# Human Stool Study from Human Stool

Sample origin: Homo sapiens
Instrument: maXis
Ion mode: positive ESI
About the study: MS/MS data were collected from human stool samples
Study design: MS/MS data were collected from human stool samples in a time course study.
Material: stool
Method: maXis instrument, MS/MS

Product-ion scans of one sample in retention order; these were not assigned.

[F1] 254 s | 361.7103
# m/z	height
120.0829	0.907
129.1035	1.000
159.0913	0.389
170.0627	0.200
173.1285	0.659
180.1004	0.200
184.1097	0.398
189.0552	0.183
201.1311	0.267
202.1302	0.229
209.0937	0.299
226.1225	0.406
244.1299	0.406
261.1625	0.240
304.1326	0.217
304.1631	0.181
309.1065	0.181
345.2060	0.217

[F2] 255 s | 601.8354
# m/z	height
120.0824	0.321
136.0754	0.496
143.1181	0.337
159.0908	0.299
164.0791	0.363
171.1145	0.317
182.0844	0.295
187.1083	1.000
201.1222	0.508
214.1537	0.319
215.1439	0.263
242.1476	0.243
247.1447	0.325
343.2030	0.259
355.1964	0.359
357.1802	0.325
359.1787	0.243
455.2072	0.263

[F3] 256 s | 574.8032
# m/z	height
120.0829	0.785
132.1089	0.260
136.0777	0.415
159.0919	0.314
182.0788	0.316
185.1657	0.260
186.1273	0.377
191.0957	0.281
201.1243	0.344
215.1413	0.337
217.1340	0.405
229.1194	0.330
229.1539	1.000
233.1627	0.267
263.1317	0.321
345.1364	0.290
370.1873	0.403
571.2704	0.297

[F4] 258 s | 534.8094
# m/z	height
108.0821	0.054
120.0829	0.157
129.1034	0.067
132.0999	0.051
136.0765	0.062
166.0879	0.081
173.1282	0.052
187.1089	1.000
188.1110	0.115
227.1068	0.056
229.1561	0.054
241.1341	0.101
245.1376	0.057
286.1747	0.069
386.2156	0.108
441.1775	0.101
458.2039	0.252
459.2121	0.116

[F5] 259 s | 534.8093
# m/z	height
120.0827	0.210
129.1033	0.088
130.1034	0.097
136.0758	0.258
159.0850	0.098
159.1164	0.127
177.0987	0.088
187.1092	1.000
188.0744	0.094
188.1139	0.193
197.1304	0.101
226.1212	0.088
229.1513	0.096
247.1112	0.139
369.1877	0.116
441.1756	0.097
458.2027	0.281
516.2031	0.093

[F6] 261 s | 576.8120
# m/z	height
110.0719	0.088
120.0837	0.314
141.1045	0.341
166.0618	0.215
169.0991	0.494
187.1110	0.092
189.1254	0.188
192.0779	0.203
199.1160	0.095
209.1041	1.000
215.1411	0.084
233.1639	0.089
270.1470	0.108
286.1784	0.543
287.1805	0.114
298.1418	0.206
322.1889	0.502
323.1935	0.132

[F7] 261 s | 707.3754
# m/z	height
104.0531	0.151
120.0811	0.218
129.1041	0.327
136.0771	0.162
172.1178	0.431
186.1249	0.422
199.1042	0.161
211.1423	0.172
217.1353	1.000
229.1551	0.206
244.0936	0.171
245.1337	0.200
279.1161	0.151
297.1032	0.160
317.1626	0.162
358.1371	0.182
416.2350	0.167
459.1866	0.174

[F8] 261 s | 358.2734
# m/z	height
103.0538	0.162
129.1043	0.167
136.0741	0.260
140.1062	0.133
150.0352	0.144
158.0628	0.207
170.1043	0.170
177.1152	0.133
180.1079	0.139
199.1451	0.138
199.1830	1.000
200.1845	0.168
218.0811	0.144
233.1671	0.133
245.1867	0.189
275.1361	0.133
287.1526	0.227
312.1320	0.147

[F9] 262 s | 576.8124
# m/z	height
110.0745	0.341
120.0841	0.569
141.1046	0.578
169.0993	0.647
170.0998	0.324
173.0894	0.317
187.1120	0.333
192.0804	0.372
201.1220	0.313
209.1048	0.991
210.1025	0.324
229.1548	0.320
233.1688	0.398
237.1243	0.361
286.1772	1.000
287.1812	0.365
298.1415	0.409
322.1884	0.851

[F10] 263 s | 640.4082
# m/z	height
102.0594	0.067
129.1019	0.066
130.0498	0.086
143.1162	0.083
147.0787	0.154
171.1131	0.224
203.1016	0.062
215.1404	0.079
227.1718	0.081
229.1583	0.067
244.1317	1.000
245.1323	0.097
246.1362	0.067
254.0154	0.073
284.2004	0.314
285.2019	0.065
394.1119	0.060
415.2259	0.088

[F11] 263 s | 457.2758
# m/z	height
110.0732	0.257
120.0827	0.510
126.0574	0.444
129.1033	1.000
132.1029	0.232
144.0706	0.187
154.0515	0.463
155.0820	0.577
171.0790	0.480
187.1474	0.268
189.0885	0.959
199.1835	0.223
211.1433	0.386
215.1429	0.258
217.0840	0.386
229.1581	0.324
268.1645	0.247
430.3073	0.253

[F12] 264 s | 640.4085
# m/z	height
129.1051	0.272
136.0722	0.283
147.0794	0.221
176.1087	0.200
183.1146	0.187
187.1129	0.209
235.1400	0.196
239.1771	0.191
244.1311	1.000
246.1070	0.217
284.1970	0.517
313.1564	0.189
339.1654	0.183
342.2087	0.245
355.1529	0.191
357.2013	0.196
415.2224	0.472
638.3133	0.213

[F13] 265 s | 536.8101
# m/z	height
115.0891	0.123
120.0822	0.224
129.1032	0.295
136.0757	0.117
157.0977	0.263
185.0913	0.340
224.1070	0.092
226.1572	0.591
229.1557	1.000
230.1581	0.107
268.1301	0.247
286.1469	0.084
304.1696	0.080
313.1901	0.125
325.2271	0.120
355.1672	0.100
403.2349	0.079
472.2879	0.079

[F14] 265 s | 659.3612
# m/z	height
120.0813	0.138
129.1043	0.157
157.0617	0.198
159.0764	0.170
171.1136	0.126
175.0729	0.415
226.1562	0.429
228.0990	0.473
229.1561	1.000
230.1584	0.139
246.1103	0.324
268.1320	0.120
315.1304	0.133
333.1439	0.245
376.2284	0.141
412.2576	0.103
493.3028	0.147
493.7892	0.124

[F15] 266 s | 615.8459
# m/z	height
129.1028	0.188
131.0838	0.378
157.0973	0.185
159.0781	0.475
171.1152	0.107
181.0993	0.111
185.0939	0.182
199.1097	0.124
226.1562	0.401
229.1562	1.000
230.1579	0.192
246.1101	0.102
268.1299	0.168
286.1426	0.148
325.2281	0.102
376.2258	0.139
493.2889	0.116
493.7909	0.107

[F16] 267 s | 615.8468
# m/z	height
120.0828	0.101
129.1043	0.079
131.0832	0.280
157.0984	0.099
159.0778	0.387
181.0999	0.078
185.0965	0.078
199.1055	0.112
226.1560	0.445
229.1554	1.000
230.1582	0.164
246.1111	0.122
268.1311	0.155
286.1410	0.082
313.1902	0.101
376.2295	0.094
472.2947	0.082
493.2928	0.125

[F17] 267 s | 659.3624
# m/z	height
129.1031	0.178
147.0792	0.155
157.0626	0.258
157.0987	0.106
159.0788	0.206
175.0730	0.246
199.1077	0.141
226.1574	0.481
228.0994	0.461
229.1562	1.000
230.1594	0.205
246.1105	0.258
268.1313	0.186
305.1457	0.104
333.1438	0.213
493.2935	0.116
511.2911	0.103
592.3469	0.114

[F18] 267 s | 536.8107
# m/z	height
120.0820	0.294
129.1035	0.469
157.0976	0.252
158.0986	0.148
170.0575	0.145
171.1149	0.271
185.0921	0.144
201.1241	0.146
226.1568	0.386
229.1559	1.000
229.1927	0.148
247.1475	0.179
250.1151	0.179
268.1333	0.205
313.1919	0.148
325.2260	0.190
376.2199	0.197
444.2932	0.157

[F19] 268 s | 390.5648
# m/z	height
110.0737	1.000
120.0826	0.439
129.1040	0.401
157.1342	0.277
178.1344	0.174
183.1144	0.159
202.0836	0.152
212.1176	0.132
225.0997	0.224
235.0839	0.210
253.0977	0.235
257.1422	0.266
285.1368	0.170
321.1316	0.173
322.1266	0.125
349.1304	0.199
350.1166	0.250
367.1432	0.338

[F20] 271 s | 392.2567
# m/z	height
110.0725	0.416
120.0838	1.000
129.1048	0.332
147.0782	0.169
156.0800	0.364
157.1368	0.179
159.0912	0.252
167.0873	0.175
183.1519	0.214
190.0885	0.224
199.1810	0.275
225.1039	0.262
226.1149	0.190
253.0965	0.190
257.1557	0.172
279.1707	0.327
309.1541	0.264
367.1375	0.209

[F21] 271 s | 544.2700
# m/z	height
110.0742	0.889
120.0850	0.566
129.1025	0.284
136.0779	0.308
138.0916	0.263
143.1185	0.462
144.0796	0.258
187.1052	0.284
187.1454	0.747
201.1217	0.258
215.1402	1.000
217.1204	0.905
229.1566	0.398
233.1693	0.348
290.1658	0.289
308.1736	0.490
422.2219	0.265
435.1972	0.265

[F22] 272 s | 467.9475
# m/z	height
120.0821	1.000
123.0449	0.208
129.1048	0.759
159.0926	0.177
173.1308	0.232
180.1041	0.197
183.1124	0.202
201.1217	0.217
219.1553	0.223
226.1546	0.317
227.1043	0.232
229.1566	0.212
232.1048	0.222
233.1651	0.628
263.1356	0.234
323.2079	0.334
420.2033	0.202
466.2349	0.212

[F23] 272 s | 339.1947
# m/z	height
120.0811	0.073
122.0594	0.077
124.0767	0.060
130.0672	0.057
136.0772	0.637
137.0776	0.091
138.0934	0.091
140.1117	0.098
152.0717	0.087
164.0720	1.000
165.0758	0.140
174.0951	0.052
182.0826	0.379
183.0899	0.059
255.1103	0.077
287.0943	0.053
289.1606	0.083
291.1236	0.066

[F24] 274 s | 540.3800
# m/z	height
120.0817	0.388
126.0543	0.131
136.0784	0.183
148.0769	0.120
158.1071	0.134
159.0908	0.244
171.1173	0.118
185.1672	0.589
211.1508	0.132
213.1622	0.239
215.1385	0.188
229.1573	1.000
230.1569	0.219
237.1283	0.123
251.0734	0.123
328.2189	0.128
329.1486	0.146
371.1844	0.167

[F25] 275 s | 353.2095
# m/z	height
110.0629	0.239
121.1033	0.173
124.0782	0.253
130.0692	0.177
133.0697	0.229
136.0765	0.198
138.0917	0.220
140.1087	0.377
164.0708	0.161
170.1176	1.000
177.1280	0.198
180.1167	0.157
187.1466	0.171
196.0939	0.257
223.0922	0.206
235.0115	0.196
301.1136	0.359
313.2039	0.206

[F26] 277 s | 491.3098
# m/z	height
110.0711	0.307
120.0817	0.514
129.1045	0.386
136.0771	0.521
155.0825	1.000
156.0802	0.327
183.1498	0.711
203.1394	0.754
215.1370	0.675
225.1718	0.707
242.1957	0.311
253.1675	0.548
256.1309	0.432
284.1275	0.854
355.2813	0.996
366.2604	0.352
383.2753	0.459
468.3696	0.993

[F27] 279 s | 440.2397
# m/z	height
110.0724	0.207
120.0817	0.491
123.0781	0.218
136.0775	0.363
150.0558	0.515
157.1320	0.454
164.0741	0.279
185.1686	0.269
196.1438	0.220
197.1330	0.209
199.0800	0.199
256.1575	0.199
270.0744	0.339
273.1520	0.201
281.1293	0.285
299.1390	0.565
317.1481	1.000
318.1533	0.269

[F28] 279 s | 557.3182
# m/z	height
120.0813	0.316
129.1013	0.439
132.1030	0.250
136.0766	0.422
155.0815	0.318
159.0928	0.409
183.1145	0.454
183.1499	0.311
187.1071	0.279
201.1235	1.000
215.1378	0.296
216.0941	0.322
242.1506	0.264
244.0908	0.531
271.0595	0.262
295.1744	0.279
440.1965	0.260
458.3096	0.299

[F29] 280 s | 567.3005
# m/z	height
110.0719	0.349
120.0814	0.293
130.0650	0.245
136.0758	0.358
164.0748	0.191
180.1040	0.274
183.1160	0.208
183.1475	0.215
187.0808	0.170
200.1373	0.201
229.1554	0.201
279.1385	0.201
352.1551	0.169
450.2947	0.196
505.2693	0.242
564.2746	0.203
565.2972	0.215
567.2986	1.000

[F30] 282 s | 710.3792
# m/z	height
120.0820	0.315
121.0874	0.050
217.1313	0.073
219.1489	0.363
220.1535	0.145
233.1658	0.126
247.1432	1.000
248.1454	0.096
261.1610	0.129
360.2284	0.285
361.2295	0.130
397.1701	0.101
457.2342	0.240
457.7399	0.116
479.2971	0.066
526.2104	0.090
543.2400	0.059
654.2722	0.070

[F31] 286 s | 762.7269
# m/z	height
173.0927	0.083
173.1278	1.000
174.1319	0.085
201.1216	0.572
202.1270	0.074
219.1350	0.097
229.1177	0.202
243.1091	0.061
269.1865	0.074
314.2052	0.078
401.7382	0.112
402.2443	0.076
411.2401	0.068
429.2355	0.165
558.3091	0.089
700.8710	0.083
701.3779	0.076
759.3901	0.058

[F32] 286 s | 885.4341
# m/z	height
187.1433	0.689
230.0769	0.443
289.1898	0.314
295.1620	0.505
330.1645	0.270
377.1433	0.417
378.1453	0.355
426.1985	0.307
444.2097	0.336
460.1849	0.318
490.2249	0.672
563.2747	0.631
573.2683	0.831
591.2737	0.853
592.2824	0.445
686.3507	0.283
704.3604	0.547
885.4326	1.000

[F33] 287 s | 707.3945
# m/z	height
120.0821	0.416
132.0974	0.288
136.0763	0.455
143.1199	0.281
171.1128	0.354
213.1544	0.224
219.1496	0.604
233.1582	0.228
243.1326	0.347
247.1427	1.000
248.1523	0.291
261.1577	0.234
277.1192	0.332
284.1934	0.522
293.1080	0.278
385.2403	0.245
406.2000	0.259
413.2319	0.231

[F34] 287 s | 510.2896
# m/z	height
103.0538	0.264
120.0813	1.000
129.1031	0.977
136.0762	0.361
165.0580	0.235
168.1029	0.243
173.1253	0.226
201.1252	0.759
207.1117	0.417
215.1382	0.264
216.1310	0.458
229.1501	0.610
233.1642	0.319
267.1676	0.384
296.1348	0.224
316.1476	0.567
317.1462	0.297
465.2238	0.249

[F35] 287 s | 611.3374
# m/z	height
110.0727	0.143
120.0808	0.198
159.0912	0.201
173.1293	0.179
303.1732	0.139
343.1621	0.214
344.1711	0.291
345.1792	0.621
346.1825	0.202
466.2365	0.129
470.2648	0.687
471.2676	0.253
486.2577	0.371
487.2627	0.307
608.3170	0.205
608.8177	0.159
609.3166	0.146
611.3386	1.000

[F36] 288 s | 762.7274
# m/z	height
99.0438	0.218
129.0661	0.172
173.1286	1.000
183.1154	0.152
201.1232	0.612
219.1344	0.215
229.1124	0.306
300.1573	0.212
314.2018	0.246
342.1968	0.170
344.1264	0.216
401.7274	0.148
429.2330	0.310
451.1472	0.148
459.2510	0.215
475.1707	0.161
649.3057	0.159
760.3736	0.182

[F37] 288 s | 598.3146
# m/z	height
120.0804	0.167
133.0848	0.188
136.0753	1.000
137.0808	0.237
171.1514	0.519
177.1088	0.172
199.1427	0.438
210.0644	0.188
233.1534	0.221
256.1536	0.169
284.1374	0.246
318.1864	0.235
335.6664	0.264
345.1672	0.179
392.2335	0.172
418.2160	0.352
434.1722	0.227
552.2864	0.230

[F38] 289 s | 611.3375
# m/z	height
111.0478	0.159
129.1025	0.297
130.0641	0.197
136.0753	0.197
173.1273	0.393
180.1024	0.252
215.1373	0.140
239.1469	0.160
343.1666	0.150
344.1731	0.250
345.1787	0.572
346.1832	0.245
470.2655	0.546
471.2720	0.197
486.2600	0.612
487.2640	0.248
609.3242	0.173
611.3325	1.000

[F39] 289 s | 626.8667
# m/z	height
120.0811	0.293
123.0456	0.215
129.1049	0.265
136.0767	0.650
159.0892	0.261
166.0880	0.267
201.1239	0.440
215.1390	1.000
216.1394	0.335
235.1181	0.221
255.1680	0.240
270.1104	0.257
284.1308	0.259
301.1216	0.280
329.1725	0.229
463.2484	0.234
484.2389	0.318
528.3137	0.246

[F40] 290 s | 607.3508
# m/z	height
129.1053	0.566
136.0797	0.351
166.0822	0.269
171.1139	0.292
173.1288	1.000
187.1071	0.323
226.1546	0.314
239.1483	0.467
244.1289	0.285
261.0952	0.278
284.1939	0.330
343.1646	0.533
344.1743	0.288
345.1796	0.894
412.1594	0.276
470.2619	0.934
486.2585	0.823
524.2233	0.271

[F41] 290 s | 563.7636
# m/z	height
109.0314	0.292
110.0705	0.508
120.0815	0.286
129.1035	0.364
136.0751	0.953
138.1240	0.286
150.0563	0.344
162.0986	0.297
180.1040	0.303
210.1041	0.317
215.1405	0.355
226.1169	0.322
229.1575	0.525
235.1204	0.761
237.1206	1.000
316.1691	0.311
326.2455	0.283
382.1864	0.286

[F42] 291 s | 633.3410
# m/z	height
111.0447	0.205
159.0952	0.276
177.1174	0.190
202.0836	0.250
213.1259	0.194
217.1308	0.172
226.1179	0.164
229.1526	0.196
235.1146	0.182
336.1256	0.182
343.1639	0.382
355.1735	0.170
618.2426	0.187
625.3007	0.185
630.3286	0.264
630.8435	0.185
631.2984	0.164
633.3372	1.000

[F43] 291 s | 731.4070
# m/z	height
120.0805	0.383
146.0940	0.307
155.0719	0.322
215.1373	1.000
242.1500	0.407
259.1752	0.305
299.1675	0.383
344.2119	0.332
361.2189	0.344
362.2076	0.819
370.2053	0.539
447.2270	0.298
472.2552	0.412
489.2806	0.727
517.2711	0.910
518.2848	0.500
729.2577	0.293
731.4062	0.375

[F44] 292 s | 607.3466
# m/z	height
120.0811	0.457
129.1027	0.242
136.0753	0.202
166.0844	0.213
167.0740	0.196
171.1145	0.244
200.1387	0.246
213.1617	0.230
230.0876	0.204
244.1280	0.204
246.1444	0.246
285.1958	0.196
336.1584	0.223
343.1619	0.297
345.1800	1.000
470.2621	0.913
486.2594	0.899
535.2018	0.202

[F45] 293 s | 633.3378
# m/z	height
129.1024	0.357
156.0776	0.183
159.0832	0.256
175.0903	0.202
187.1453	0.347
201.1216	0.373
226.1234	0.193
229.1115	0.202
234.1239	0.208
343.1610	0.377
355.1138	0.198
402.1658	0.194
481.2464	0.200
609.3329	0.202
630.3368	0.512
630.8313	0.276
631.3342	0.325
633.3373	1.000

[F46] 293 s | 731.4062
# m/z	height
129.1054	0.387
155.0734	0.293
167.0804	0.317
215.1386	1.000
259.1768	0.350
265.1098	0.276
273.1598	0.279
303.1378	0.382
330.1443	0.320
362.2107	0.572
370.2086	0.528
388.1677	0.317
424.1776	0.325
499.2511	0.274
500.2356	0.312
517.2825	0.499
518.2809	0.306
731.4066	0.285

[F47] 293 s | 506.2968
# m/z	height
120.0805	0.203
136.0770	0.142
155.1201	0.260
166.0826	0.140
173.1247	0.134
180.0982	0.184
189.1164	0.138
196.1122	0.150
199.1813	0.156
200.1385	1.000
201.1243	0.226
212.0983	0.136
228.1340	0.461
242.1187	0.145
324.1420	0.162
333.0816	0.138
343.1350	0.151
503.2926	0.153

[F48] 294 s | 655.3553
# m/z	height
120.0810	0.149
133.0871	0.138
136.0788	0.119
155.0700	0.136
159.0893	0.132
171.1151	0.103
180.1015	0.102
187.1052	0.130
200.1354	0.120
211.1185	0.109
217.1172	0.148
231.1198	0.110
274.1048	0.120
375.1851	0.107
652.3364	0.258
652.8273	0.116
653.3028	0.129
655.3488	1.000

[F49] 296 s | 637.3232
# m/z	height
120.0833	0.067
129.1019	0.060
159.0906	0.047
180.1027	0.034
213.1644	0.048
229.1562	0.033
329.1529	0.035
343.1659	0.433
344.1722	1.000
345.1778	0.251
346.1800	0.055
468.2448	0.101
469.2588	0.210
470.2629	0.068
471.2718	0.033
512.2386	0.179
513.2414	0.080
637.3258	0.424

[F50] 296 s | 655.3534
# m/z	height
110.0716	0.131
150.0617	0.130
171.1094	0.121
177.1114	0.127
186.1353	0.121
203.1021	0.173
215.1392	0.119
231.1228	0.132
235.1503	0.118
393.2090	0.219
412.1750	0.118
437.2388	0.118
465.2169	0.121
482.1895	0.165
652.3499	0.167
652.8431	0.232
653.3187	0.140
655.3546	1.000

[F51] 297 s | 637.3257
# m/z	height
271.1433	0.020
329.1504	0.020
343.1657	0.416
344.1738	1.000
345.1761	0.241
346.1807	0.036
468.2461	0.027
469.2570	0.157
470.2621	0.056
512.2391	0.101
513.2412	0.041
637.3235	0.357

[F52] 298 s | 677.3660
# m/z	height
99.0450	0.150
120.0837	0.132
136.0755	0.146
153.0637	0.099
221.1017	0.092
229.1556	0.122
242.1455	0.093
249.1331	0.115
261.1301	0.108
342.1291	0.092
349.1750	0.156
453.2014	0.096
483.2675	0.105
674.3522	0.137
674.8526	0.096
675.3581	0.155
675.8645	0.095
677.3641	1.000

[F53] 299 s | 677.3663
# m/z	height
99.0480	0.150
120.0809	0.246
129.1068	0.162
133.0834	0.189
159.0895	0.334
177.1104	0.150
185.1668	0.205
215.1372	0.239
217.1047	0.196
228.1328	0.149
261.1268	0.185
350.1349	0.166
437.2354	0.279
478.2538	0.178
674.3582	0.282
674.8582	0.175
675.3626	0.215
677.3664	1.000

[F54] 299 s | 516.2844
# m/z	height
103.0537	0.230
104.0521	0.319
107.0827	0.215
120.0816	1.000
132.1014	0.222
152.0740	0.256
155.0781	0.372
159.0904	0.348
173.1247	0.248
180.1057	0.240
229.1554	0.935
230.1671	0.313
270.1687	0.264
302.1057	0.264
302.1506	0.270
314.1259	0.218
352.1497	0.228
357.1804	0.299

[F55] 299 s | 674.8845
# m/z	height
110.0720	0.643
133.0861	0.908
136.0774	0.793
155.0692	1.000
166.0850	0.667
187.1084	0.741
197.1307	0.603
199.1778	0.592
210.1059	0.592
216.0993	0.856
217.1051	0.592
247.1424	0.609
249.1562	0.580
261.1292	0.793
376.2093	0.713
437.2429	0.977
438.2342	0.626
481.2621	0.655

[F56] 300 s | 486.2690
# m/z	height
108.0431	0.065
126.0915	0.060
159.0918	0.100
169.0677	0.069
174.0986	0.063
178.0980	0.089
180.1019	0.069
215.1313	0.080
229.1489	0.066
273.1550	0.062
332.1310	0.067
343.1763	0.134
345.1430	0.264
346.1492	0.116
349.1381	0.069
361.1859	1.000
362.1869	0.243
486.2669	0.264

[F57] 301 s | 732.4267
# m/z	height
120.0813	0.453
136.0742	0.230
143.1164	0.290
167.0851	0.262
171.1158	0.205
173.1253	0.162
185.0927	0.221
186.0910	0.252
227.0980	0.199
245.1279	0.205
249.1223	0.175
280.1664	0.595
298.1734	0.166
332.1624	0.203
360.1911	0.181
415.2551	1.000
562.3147	0.311
730.4138	0.173

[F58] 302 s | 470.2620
# m/z	height
110.0722	0.330
120.0817	0.323
126.0917	0.175
132.0776	0.075
136.0747	0.174
147.0790	0.093
156.0774	0.213
166.0862	0.293
180.0991	0.129
199.1822	0.165
201.1202	0.100
285.1583	0.164
303.1715	0.124
344.1736	0.158
345.1411	0.082
345.1797	1.000
346.1837	0.158
470.2628	0.414

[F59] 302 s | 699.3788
# m/z	height
120.0826	0.116
129.1040	0.133
136.0755	0.096
187.1073	0.108
217.1232	0.108
227.1741	0.089
261.1551	0.101
265.1555	0.092
285.1527	0.090
313.1071	0.113
437.2312	0.130
481.2589	0.113
569.3246	0.120
696.3795	0.192
696.8620	0.120
697.3233	0.135
697.3587	0.104
699.3782	1.000

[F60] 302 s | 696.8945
# m/z	height
113.0604	0.478
120.0822	0.515
129.1034	1.000
133.0855	0.467
136.0769	0.715
169.0990	0.504
173.1311	0.445
177.1105	0.978
180.1019	0.380
199.1030	0.387
229.1541	0.387
261.1327	0.387
263.1376	0.376
267.1550	0.391
463.2485	0.369
694.2260	0.427
695.2750	0.391
695.3610	0.537

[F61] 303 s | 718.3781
# m/z	height
120.0784	0.486
177.0549	0.415
177.1133	0.593
181.0927	0.518
184.1090	0.490
211.1461	0.451
226.1145	0.632
229.1570	1.000
241.0939	0.482
263.1410	0.569
270.1358	0.415
309.1115	0.411
311.1267	0.427
381.1756	0.419
481.2761	0.455
490.2751	0.478
712.3727	0.514
718.3715	0.490

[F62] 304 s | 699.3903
# m/z	height
111.0581	0.496
120.0831	0.814
129.1069	0.456
133.0856	1.000
137.0603	0.465
149.1032	0.478
186.0811	0.496
226.1158	0.487
229.1480	0.513
285.1572	0.496
299.1455	0.456
319.1688	0.456
437.2468	0.456
462.2505	0.575
489.2883	0.518
623.3634	0.465
696.3560	0.478
696.8748	0.686

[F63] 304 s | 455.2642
# m/z	height
110.0736	0.133
129.1014	0.136
130.0648	0.145
137.0653	0.155
141.0994	0.155
163.0838	0.149
165.1007	0.195
180.1015	0.183
181.0879	0.153
183.1131	0.157
187.1090	0.147
229.0484	0.500
271.1423	0.181
288.1708	0.250
330.1786	1.000
343.1823	0.150
393.1111	0.191
455.2693	0.149

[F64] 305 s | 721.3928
# m/z	height
110.0757	0.120
126.0545	0.136
159.0893	0.169
168.0996	0.120
180.1057	0.155
195.1126	0.136
211.1413	0.168
229.1530	0.201
231.1252	0.121
284.1312	0.158
321.1817	0.125
343.1616	0.165
385.2513	0.135
393.2057	0.133
420.2181	0.130
718.3798	0.276
718.8856	0.185
721.3970	1.000

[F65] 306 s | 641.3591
# m/z	height
120.0819	0.343
150.0929	0.521
168.1043	0.966
178.0854	0.532
196.0976	0.353
229.1581	0.281
275.1747	0.537
303.1714	0.580
304.1787	0.350
321.1812	1.000
322.1845	0.341
343.1640	0.298
377.1361	0.216
466.2367	0.412
484.2453	0.797
485.2520	0.295
498.2653	0.305
641.3528	0.232

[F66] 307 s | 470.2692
# m/z	height
110.0717	0.068
120.0846	0.156
126.0950	0.112
127.0971	0.070
166.0856	0.161
169.1330	0.084
180.1011	0.097
187.1083	0.087
199.1827	0.116
229.1595	0.126
271.1459	0.062
272.1535	0.118
303.1725	0.066
344.1755	0.175
345.1826	1.000
346.1851	0.323
355.1699	0.071
470.2695	0.953

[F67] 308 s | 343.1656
# m/z	height
142.0823	0.511
142.1037	0.525
148.0795	0.949
158.1428	0.562
180.1012	0.846
183.0905	0.664
187.9775	0.533
188.1673	0.722
189.0883	0.606
200.1950	0.606
202.0815	0.664
229.0745	0.664
237.1379	0.591
255.1177	0.774
278.1160	0.540
315.1766	0.569
326.1331	1.000
337.1642	0.569

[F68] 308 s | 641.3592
# m/z	height
129.1022	0.229
136.0750	0.212
180.1021	0.193
211.1075	0.152
215.1403	0.220
229.0535	0.164
268.1234	0.151
321.1801	0.181
359.1610	0.253
438.2042	0.161
439.2277	0.247
466.2366	0.313
467.2387	0.149
484.2499	1.000
485.2483	0.316
498.2665	0.458
499.2744	0.229
591.3220	0.188

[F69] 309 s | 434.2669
# m/z	height
108.0832	0.173
110.0724	0.117
150.0906	0.132
168.1032	0.259
169.1057	0.114
180.1028	0.204
193.1016	0.162
194.1050	0.329
195.1080	0.137
249.1628	0.122
263.1768	0.919
264.1823	0.106
291.1711	0.216
293.1678	0.107
309.1800	1.000
310.1885	0.111
321.1863	0.116
434.2711	0.684

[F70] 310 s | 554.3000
# m/z	height
120.0830	1.000
136.0761	0.315
165.1016	0.703
166.0973	0.291
180.1008	0.174
185.1685	0.186
186.0904	0.198
211.1438	0.191
227.1778	0.183
228.1725	0.188
229.1553	0.285
240.1159	0.193
242.0843	0.316
249.1583	0.257
259.1106	0.172
263.1261	0.203
276.1339	0.386
326.2470	0.259

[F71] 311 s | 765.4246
# m/z	height
133.0865	0.392
136.0795	0.252
139.0719	0.214
155.0732	0.180
159.0738	0.195
201.1271	0.283
203.1404	0.185
215.1495	0.270
229.1160	0.176
244.1326	0.168
246.1463	0.178
288.1434	0.186
391.1853	0.190
437.2345	0.188
694.3707	0.166
762.4105	0.258
762.9286	0.271
765.4222	1.000

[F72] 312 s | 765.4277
# m/z	height
97.0656	0.175
120.0806	0.247
133.0893	0.194
137.0609	0.217
141.0557	0.194
155.0708	0.206
177.1162	0.274
210.1083	0.219
226.1582	0.190
229.1545	0.324
244.1352	0.340
286.1467	0.183
316.2028	0.208
342.1662	0.186
458.2114	0.190
463.1732	0.179
762.9030	0.181
765.4260	1.000

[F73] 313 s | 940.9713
# m/z	height
120.0816	0.130
147.0791	0.205
155.0724	0.046
173.1295	0.323
201.1250	0.267
203.1316	0.042
217.0864	0.042
227.1015	0.130
244.1310	1.000
245.1336	0.164
269.1874	0.038
314.2083	0.062
324.1238	0.055
358.1749	0.063
429.2419	0.141
456.2390	0.039
470.1878	0.038
667.2722	0.039

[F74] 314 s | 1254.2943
# m/z	height
147.0776	0.112
173.1318	0.196
201.1275	0.239
202.1319	0.040
227.1053	0.043
244.1314	1.000
245.1350	0.173
314.2086	0.070
324.1265	0.052
341.1463	0.044
358.1757	0.159
411.2243	0.049
429.2400	0.113
430.2498	0.043
542.3198	0.065
974.4425	0.047
975.4344	0.043
1254.2986	0.157
